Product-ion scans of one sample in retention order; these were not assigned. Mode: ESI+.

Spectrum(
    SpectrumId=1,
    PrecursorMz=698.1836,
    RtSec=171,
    x=[638.154, 698.177, 594.167, 521.139, 638.305, 656.164],
    i=[100, 51, 16, 11, 11, 8]
)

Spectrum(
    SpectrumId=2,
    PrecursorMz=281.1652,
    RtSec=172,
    x=[151.028, 150.026, 149.022, 281.168, 207.092, 206.089, 121.029, 122.032, 123.035],
    i=[100, 86, 53, 28, 20, 9, 5, 4, 3]
)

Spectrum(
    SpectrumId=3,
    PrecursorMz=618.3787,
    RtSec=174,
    x=[88.113, 531.272, 560.373, 501.294, 559.161, 559.188, 397.201, 400.188, 601.345, 558.181, 219.172, 382.174, 560.410, 616.205, 556.265, 514.239],
    i=[100, 35, 26, 17, 16, 14, 10, 8, 5, 5, 5, 5, 4, 4, 3, 3]
)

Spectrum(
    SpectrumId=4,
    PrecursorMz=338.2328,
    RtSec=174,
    x=[59.063, 60.082, 60.066, 149.025, 280.088],
    i=[100, 24, 19, 14, 8]
)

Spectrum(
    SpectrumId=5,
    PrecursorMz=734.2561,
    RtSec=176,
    x=[616.174, 674.227, 734.247],
    i=[100, 24, 14]
)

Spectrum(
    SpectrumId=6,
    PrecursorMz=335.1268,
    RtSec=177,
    x=[335.126, 256.967, 181.083, 149.024, 163.076, 88.110, 151.113, 256.991, 205.086, 128.952, 111.085, 59.061],
    i=[100, 13, 6, 3, 2, 2, 2, 2, 1, 1, 1, 1]
)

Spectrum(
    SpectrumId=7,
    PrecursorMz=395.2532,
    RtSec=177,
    x=[335.235, 321.209, 339.208, 117.100, 321.224, 128.950, 377.125, 377.145, 186.931, 261.055, 196.124, 261.044, 157.097, 378.329, 376.953, 247.903, 235.061],
    i=[100, 46, 39, 39, 34, 30, 28, 28, 26, 23, 20, 15, 12, 9, 9, 7, 7]
)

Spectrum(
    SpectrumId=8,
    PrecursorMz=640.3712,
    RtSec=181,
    x=[102.129, 539.263, 623.338, 539.250, 584.244, 88.120, 631.905, 119.088, 554.251, 499.385, 59.063, 369.349, 628.444, 623.299, 605.455, 596.152, 578.041, 184.070, 128.950, 101.117],
    i=[100, 29, 15, 14, 14, 12, 12, 12, 11, 11, 9, 7, 6, 6, 6, 6, 6, 6, 5, 4]
)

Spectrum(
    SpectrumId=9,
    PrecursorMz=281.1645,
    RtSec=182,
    x=[151.028, 150.026, 149.023, 281.166, 207.088, 206.090, 205.084, 121.029, 122.032],
    i=[100, 89, 60, 22, 21, 9, 5, 4, 3]
)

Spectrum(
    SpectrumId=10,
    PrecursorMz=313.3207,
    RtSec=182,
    x=[313.322, 149.022, 91.055, 205.084, 130.156, 65.046, 212.094, 158.187, 156.133, 263.235, 158.198],
    i=[100, 62, 47, 15, 10, 5, 4, 3, 3, 2, 2]
)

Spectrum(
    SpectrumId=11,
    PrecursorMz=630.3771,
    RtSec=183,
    x=[630.383, 531.271, 100.113, 119.084, 397.207, 545.263, 263.127, 411.179, 158.905, 531.320, 133.062, 527.237, 279.124, 613.340, 613.430, 595.453, 220.180, 281.236],
    i=[100, 48, 13, 12, 5, 4, 4, 3, 2, 2, 2, 2, 2, 2, 2, 2, 2, 2]
)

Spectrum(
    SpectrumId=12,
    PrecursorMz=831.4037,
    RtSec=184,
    x=[553.255, 831.411, 301.141],
    i=[100, 20, 9]
)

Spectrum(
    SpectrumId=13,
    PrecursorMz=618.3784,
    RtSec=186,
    x=[618.374, 88.112, 559.176, 531.268, 397.213, 573.314, 559.147, 435.159, 263.129, 531.315, 545.165, 235.145, 500.161, 88.074, 119.087, 161.133, 573.356],
    i=[100, 30, 11, 8, 3, 3, 2, 2, 2, 2, 1, 1, 1, 1, 1, 1, 1]
)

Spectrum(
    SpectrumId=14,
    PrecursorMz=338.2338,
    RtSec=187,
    x=[59.062, 60.065, 60.083, 279.159, 149.025, 101.057],
    i=[100, 20, 11, 7, 7, 4]
)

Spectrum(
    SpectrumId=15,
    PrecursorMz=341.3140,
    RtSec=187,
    x=[301.141, 341.318, 59.062, 323.226, 229.032, 152.057, 324.188, 166.077, 88.121, 85.069, 165.074, 62.982, 228.099, 182.068, 152.064, 127.087],
    i=[100, 94, 89, 49, 33, 11, 8, 6, 6, 6, 5, 5, 5, 4, 4, 3]
)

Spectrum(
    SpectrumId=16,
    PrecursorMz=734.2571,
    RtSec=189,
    x=[616.179, 674.230, 734.247, 557.156],
    i=[100, 24, 14, 3]
)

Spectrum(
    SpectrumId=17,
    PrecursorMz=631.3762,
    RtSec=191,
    x=[631.383, 59.062, 573.318, 614.172, 613.509, 614.363, 596.242, 571.361, 287.088, 455.375, 613.484, 571.332, 546.362, 287.168, 263.121, 588.309, 558.149, 496.159, 287.109, 614.198, 184.078, 347.200],
    i=[100, 7, 6, 5, 4, 3, 2, 2, 2, 2, 2, 2, 2, 1, 1, 1, 1, 1, 1, 1, 1, 1]
)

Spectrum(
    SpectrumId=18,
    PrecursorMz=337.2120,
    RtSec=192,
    x=[59.063, 337.214, 279.092],
    i=[100, 67, 10]
)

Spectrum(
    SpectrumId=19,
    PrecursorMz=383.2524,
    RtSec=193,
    x=[323.225, 383.253, 301.139, 341.238],
    i=[100, 56, 8, 5]
)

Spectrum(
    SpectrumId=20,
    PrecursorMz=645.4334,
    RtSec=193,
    x=[301.139, 645.436, 367.283, 301.073],
    i=[100, 33, 12, 5]
)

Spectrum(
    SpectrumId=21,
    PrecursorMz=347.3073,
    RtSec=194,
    x=[329.289, 253.239, 330.004, 329.303, 255.267, 96.090, 269.034, 254.247, 235.241, 329.322, 59.064, 98.985, 145.087, 71.085, 85.104, 174.121, 57.076, 95.085, 83.084, 279.096],
    i=[100, 56, 33, 18, 16, 14, 13, 13, 12, 11, 11, 10, 10, 8, 7, 5, 5, 4, 4, 3]
)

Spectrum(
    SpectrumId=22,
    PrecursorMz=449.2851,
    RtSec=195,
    x=[367.281, 449.287, 389.261, 59.063, 104.991, 315.229, 307.248],
    i=[100, 47, 27, 19, 7, 5, 3]
)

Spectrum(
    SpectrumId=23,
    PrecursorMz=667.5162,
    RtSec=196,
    x=[667.519, 607.489, 309.209, 323.225, 383.246, 327.218, 353.242, 607.371],
    i=[100, 18, 18, 15, 6, 1, 1, 1]
)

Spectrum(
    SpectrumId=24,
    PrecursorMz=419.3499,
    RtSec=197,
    x=[419.351, 309.217, 149.026, 383.236, 401.350, 301.150, 378.130, 153.055, 279.203, 271.119, 309.199, 59.064, 149.013, 71.092, 123.035, 401.121, 59.060, 197.067, 193.121],
    i=[100, 29, 21, 15, 9, 7, 6, 6, 5, 5, 4, 4, 3, 3, 2, 2, 1, 1, 1]
)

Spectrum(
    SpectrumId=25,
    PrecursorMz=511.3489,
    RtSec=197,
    x=[511.351, 59.062, 476.239, 494.254, 370.341, 293.195, 325.221, 451.253, 391.241, 368.283, 184.069, 311.205, 233.074, 125.003, 494.359, 493.224, 476.214, 343.228, 233.093],
    i=[100, 16, 11, 9, 4, 4, 4, 3, 2, 2, 2, 2, 2, 2, 2, 2, 1, 1, 1]
)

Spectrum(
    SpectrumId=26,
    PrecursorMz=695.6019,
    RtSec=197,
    x=[351.307, 580.535, 695.602, 350.309, 635.501],
    i=[100, 34, 31, 7, 3]
)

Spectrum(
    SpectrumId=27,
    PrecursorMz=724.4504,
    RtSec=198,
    x=[724.448, 665.373, 541.385, 689.384, 707.376, 184.080, 582.361, 707.469, 88.112, 722.127, 273.180, 689.364],
    i=[100, 19, 12, 5, 3, 3, 3, 3, 2, 1, 1, 1]
)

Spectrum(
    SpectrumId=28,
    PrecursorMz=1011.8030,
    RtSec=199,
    x=[1011.798, 667.522, 727.531, 951.608, 951.668, 951.795, 951.710, 727.557, 653.502, 309.214],
    i=[100, 51, 8, 8, 6, 6, 4, 2, 2, 2]
)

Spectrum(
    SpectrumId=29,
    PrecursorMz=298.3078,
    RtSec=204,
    x=[298.311, 150.027, 151.028, 281.167, 149.025, 256.263, 256.965, 207.093, 206.092, 163.074, 144.146, 281.203, 263.156, 122.027, 256.150, 281.189, 256.985, 102.089, 123.032, 205.081, 57.077, 57.073],
    i=[100, 17, 16, 11, 9, 8, 7, 6, 3, 2, 2, 2, 2, 1, 1, 1, 1, 1, 1, 1, 1, 1]
)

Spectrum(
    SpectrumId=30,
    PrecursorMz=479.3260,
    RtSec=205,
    x=[88.112, 479.324, 89.116, 461.384, 88.077, 59.062, 391.277, 443.363, 443.388],
    i=[100, 32, 27, 12, 6, 5, 5, 3, 3]
)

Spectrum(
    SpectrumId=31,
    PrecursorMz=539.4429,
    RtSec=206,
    x=[539.449, 59.063, 495.303, 261.111, 453.261, 184.068, 479.260, 105.028, 481.266, 149.012, 438.272, 405.214, 481.402, 185.081, 495.200, 481.224, 119.087, 284.048, 522.399, 506.366, 495.328, 495.277],
    i=[100, 23, 15, 13, 10, 8, 6, 6, 3, 3, 3, 3, 3, 2, 2, 2, 2, 2, 2, 2, 2, 2]
)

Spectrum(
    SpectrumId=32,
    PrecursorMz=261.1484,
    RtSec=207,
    x=[159.994, 158.997, 244.143, 141.002, 98.973, 233.122, 201.067, 202.105, 83.084, 244.121, 159.028, 159.040, 226.151, 226.204, 140.958, 99.975],
    i=[100, 98, 79, 77, 70, 44, 41, 31, 26, 22, 18, 18, 11, 11, 9, 7]
)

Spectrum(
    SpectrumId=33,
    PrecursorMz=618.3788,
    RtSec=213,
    x=[618.377, 88.112, 559.158, 531.273, 558.170, 603.154, 500.148, 559.193, 557.131, 601.401, 583.381, 616.370, 119.086],
    i=[100, 18, 7, 3, 2, 2, 1, 1, 1, 1, 1, 1, 1]
)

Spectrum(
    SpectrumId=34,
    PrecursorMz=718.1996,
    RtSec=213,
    x=[616.174, 718.202, 184.072],
    i=[100, 22, 4]
)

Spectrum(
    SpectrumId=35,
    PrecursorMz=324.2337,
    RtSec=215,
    x=[324.233, 112.074, 149.023, 279.159, 146.063, 205.084, 69.071, 123.117, 307.259, 223.109, 279.093, 179.181, 223.140, 186.091, 307.183, 81.069, 95.082, 83.084, 307.149, 279.100, 263.984, 59.053],
    i=[100, 14, 12, 12, 9, 5, 4, 4, 1, 1, 1, 1, 1, 1, 1, 1, 1, 1, 1, 1, 1, 1]
)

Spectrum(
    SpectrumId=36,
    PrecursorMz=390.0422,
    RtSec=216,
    x=[373.321, 355.285, 355.261, 349.058, 349.243, 149.022, 355.068, 373.275, 372.310, 131.058, 88.113, 355.323, 129.056, 130.060, 263.248, 373.237, 149.037, 304.964, 101.062, 93.066, 372.231, 348.994],
    i=[100, 85, 34, 30, 29, 29, 27, 25, 23, 22, 19, 18, 17, 16, 15, 14, 13, 10, 10, 9, 9, 9]
)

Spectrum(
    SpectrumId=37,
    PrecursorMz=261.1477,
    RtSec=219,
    x=[98.976, 159.999, 226.133, 158.993, 227.186, 244.130, 99.983, 222.907, 141.006, 202.136, 159.004, 201.056, 159.033, 222.794, 250.219, 261.151, 244.200, 219.081, 202.111],
    i=[100, 50, 36, 30, 30, 25, 24, 24, 23, 22, 22, 22, 20, 18, 12, 6, 6, 6, 6]
)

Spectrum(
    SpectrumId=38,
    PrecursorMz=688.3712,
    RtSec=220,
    x=[688.367, 671.339, 551.280, 431.225, 391.282, 393.287, 149.022, 549.273, 392.283, 280.165, 279.159, 285.167, 511.256, 413.222, 392.301, 105.070, 411.207, 150.024, 167.034, 395.212, 329.121, 465.170],
    i=[100, 83, 51, 27, 19, 18, 13, 12, 11, 11, 10, 8, 7, 7, 7, 5, 5, 5, 4, 3, 3, 3]
)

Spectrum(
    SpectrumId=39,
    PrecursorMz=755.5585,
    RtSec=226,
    x=[480.278, 498.290, 755.560, 738.529, 462.268, 337.252, 355.264, 126.021],
    i=[100, 55, 54, 41, 27, 7, 6, 4]
)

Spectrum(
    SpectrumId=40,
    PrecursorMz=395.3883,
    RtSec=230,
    x=[151.031, 378.333, 165.159, 150.025, 125.131, 152.033, 128.957, 261.055, 377.134, 83.091, 117.098, 59.060, 217.055],
    i=[100, 87, 39, 37, 34, 28, 26, 18, 15, 14, 12, 12, 11]
)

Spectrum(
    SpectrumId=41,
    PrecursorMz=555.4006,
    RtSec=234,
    x=[555.406, 538.383, 404.306, 386.297, 59.063, 385.290, 403.302, 413.264, 439.141, 511.272, 520.371, 497.395, 165.082, 499.206, 538.437, 129.054, 368.277, 537.372, 239.237, 495.242, 119.084, 277.137],
    i=[100, 40, 25, 24, 13, 11, 10, 9, 4, 3, 3, 3, 3, 3, 3, 2, 2, 2, 2, 2, 2, 2]
)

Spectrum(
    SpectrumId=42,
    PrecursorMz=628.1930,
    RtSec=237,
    x=[371.101, 628.194, 355.070, 445.120, 223.063, 341.017, 281.050, 266.999, 429.088, 593.156, 297.082, 611.169, 207.032, 611.330, 241.073],
    i=[100, 82, 80, 27, 22, 16, 16, 15, 13, 8, 7, 7, 5, 4, 3]
)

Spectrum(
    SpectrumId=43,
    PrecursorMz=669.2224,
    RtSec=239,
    x=[669.222, 59.062, 279.095, 413.267, 616.164, 219.173, 616.184, 652.321, 633.165, 279.142, 652.133, 652.340, 652.371],
    i=[100, 16, 9, 5, 4, 4, 3, 2, 1, 1, 1, 1, 1]
)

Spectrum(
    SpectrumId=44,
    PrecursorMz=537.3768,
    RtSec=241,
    x=[385.298, 477.353, 403.299, 375.279, 417.325, 493.306, 459.351, 520.375, 435.341, 151.041, 496.286, 147.062, 59.063, 519.345, 519.378, 282.043, 417.307, 161.135, 518.960, 221.116, 199.152, 447.357],
    i=[100, 92, 74, 56, 48, 44, 39, 36, 33, 26, 23, 19, 18, 18, 18, 18, 16, 13, 12, 12, 11, 11]
)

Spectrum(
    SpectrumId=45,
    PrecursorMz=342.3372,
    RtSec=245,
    x=[301.140, 325.311, 342.339, 307.299, 289.288, 241.216, 213.183, 269.251],
    i=[100, 39, 12, 7, 3, 3, 3, 3]
)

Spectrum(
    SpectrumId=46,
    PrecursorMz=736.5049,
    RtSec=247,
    x=[736.511, 618.189, 413.265, 184.072, 618.217, 616.175, 676.243, 391.299, 617.202, 676.217, 617.155, 676.461, 634.152, 634.197, 59.065, 718.553, 618.144],
    i=[100, 11, 7, 7, 5, 5, 4, 3, 3, 2, 1, 1, 1, 1, 1, 1, 1]
)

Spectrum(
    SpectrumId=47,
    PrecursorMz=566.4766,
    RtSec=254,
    x=[566.477, 369.352, 88.113, 391.281, 161.133, 479.342, 413.265, 549.363, 311.291, 419.347, 147.118, 479.388, 197.061],
    i=[100, 38, 25, 2, 2, 2, 2, 2, 1, 1, 1, 1, 1]
)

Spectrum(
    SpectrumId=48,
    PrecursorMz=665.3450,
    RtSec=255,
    x=[665.350, 237.166, 119.086, 429.181, 133.066, 411.177, 441.186, 531.289, 279.120, 605.150, 307.122, 235.150, 605.005, 579.289, 411.197, 275.084, 413.282, 261.121, 249.140, 629.356, 531.264, 117.073],
    i=[100, 20, 19, 15, 13, 13, 10, 8, 8, 5, 4, 4, 4, 4, 3, 2, 2, 2, 2, 1, 1, 1]
)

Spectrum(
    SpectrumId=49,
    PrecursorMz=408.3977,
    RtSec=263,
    x=[149.023, 391.284, 167.033, 279.160, 261.149, 113.133],
    i=[100, 69, 16, 11, 4, 4]
)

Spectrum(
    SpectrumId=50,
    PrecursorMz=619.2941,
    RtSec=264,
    x=[619.291, 589.292, 560.184, 589.271, 563.238, 229.104, 361.161, 559.276, 361.169, 117.007, 559.172, 533.219, 456.345, 501.358, 453.279],
    i=[100, 8, 4, 3, 3, 3, 2, 2, 2, 2, 2, 1, 1, 1, 1]
)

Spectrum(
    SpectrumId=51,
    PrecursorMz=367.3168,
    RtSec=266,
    x=[88.112, 89.115, 367.321, 322.311],
    i=[100, 37, 26, 4]
)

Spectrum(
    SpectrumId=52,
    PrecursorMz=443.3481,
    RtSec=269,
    x=[443.348, 426.307, 177.059, 301.143, 323.231, 408.263, 217.122, 149.061, 385.325, 179.066, 383.295, 425.353, 383.248, 369.277, 384.323, 257.013, 233.115, 408.379, 382.958, 383.326, 381.160, 69.074],
    i=[100, 12, 11, 10, 9, 9, 5, 5, 5, 4, 4, 4, 4, 3, 3, 2, 2, 2, 2, 2, 2, 2]
)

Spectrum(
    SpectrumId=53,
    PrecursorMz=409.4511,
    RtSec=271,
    x=[409.452, 149.022, 392.287, 150.026, 167.032, 280.160, 168.035, 279.156, 391.289, 71.088, 213.230, 241.267, 57.073],
    i=[100, 25, 24, 13, 3, 3, 2, 1, 1, 1, 1, 1, 1]
)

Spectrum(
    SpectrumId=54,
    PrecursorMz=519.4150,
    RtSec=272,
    x=[413.269, 501.359, 301.135, 129.100, 459.348, 59.063, 484.378, 501.313, 414.982, 177.048, 385.290, 477.382, 431.340, 239.241, 413.292, 443.346, 385.311, 361.322, 501.334],
    i=[100, 40, 33, 33, 31, 30, 24, 21, 20, 19, 19, 16, 15, 15, 15, 10, 9, 9, 5]
)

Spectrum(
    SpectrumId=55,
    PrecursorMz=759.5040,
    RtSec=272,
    x=[219.173, 741.531, 184.073, 266.978, 742.482, 742.442, 177.126, 657.139, 185.071, 369.245, 369.191, 341.010],
    i=[100, 40, 27, 23, 20, 10, 10, 8, 7, 6, 4, 4]
)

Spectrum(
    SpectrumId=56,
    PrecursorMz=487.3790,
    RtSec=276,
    x=[487.378, 445.368, 427.354, 59.062, 165.091, 223.094, 469.361, 97.078, 151.075, 399.365, 187.114, 179.071, 417.375, 199.113],
    i=[100, 74, 14, 12, 7, 5, 4, 4, 4, 3, 3, 3, 2, 2]
)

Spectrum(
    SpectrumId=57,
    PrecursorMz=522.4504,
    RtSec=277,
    x=[487.379, 445.367, 427.358, 522.445, 165.091, 505.405, 88.113, 184.072, 203.111, 505.382, 132.135, 445.277],
    i=[100, 46, 10, 8, 6, 5, 4, 4, 4, 4, 3, 3]
)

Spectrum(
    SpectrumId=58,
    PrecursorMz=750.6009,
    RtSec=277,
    x=[413.267, 750.590],
    i=[100, 20]
)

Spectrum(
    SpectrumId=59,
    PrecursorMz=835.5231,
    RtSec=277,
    x=[835.529, 818.498, 762.440, 219.173, 706.388, 544.264, 594.268, 800.533, 715.454, 800.496, 163.110, 280.090, 184.073, 649.352, 220.175, 622.307, 706.342, 600.328, 526.267, 593.269, 744.454, 650.335],
    i=[100, 24, 12, 8, 5, 4, 3, 2, 2, 2, 2, 2, 1, 1, 1, 1, 1, 1, 1, 1, 1, 1]
)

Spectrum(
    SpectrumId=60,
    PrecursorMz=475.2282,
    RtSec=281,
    x=[419.165, 475.227, 418.162, 147.020, 363.100, 362.102],
    i=[100, 68, 28, 7, 6, 4]
)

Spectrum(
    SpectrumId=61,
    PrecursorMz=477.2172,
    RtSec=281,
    x=[417.159, 335.177, 361.097, 279.115, 271.206, 305.033, 223.051, 215.142, 477.218, 243.173, 213.163],
    i=[100, 56, 38, 28, 18, 16, 14, 10, 7, 4, 4]
)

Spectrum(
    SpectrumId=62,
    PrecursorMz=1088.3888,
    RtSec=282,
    x=[616.173, 1088.390, 643.289, 644.292, 468.244, 467.242],
    i=[100, 49, 14, 11, 9, 8]
)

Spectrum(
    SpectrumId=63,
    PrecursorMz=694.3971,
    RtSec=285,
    x=[694.401, 579.535, 74.098, 621.317],
    i=[100, 31, 11, 4]
)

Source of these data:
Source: Mus musculus
Treatment: high-fat diet
Time: 24 weeks of age
Material: plasma
Strain: C57BL/6
Title: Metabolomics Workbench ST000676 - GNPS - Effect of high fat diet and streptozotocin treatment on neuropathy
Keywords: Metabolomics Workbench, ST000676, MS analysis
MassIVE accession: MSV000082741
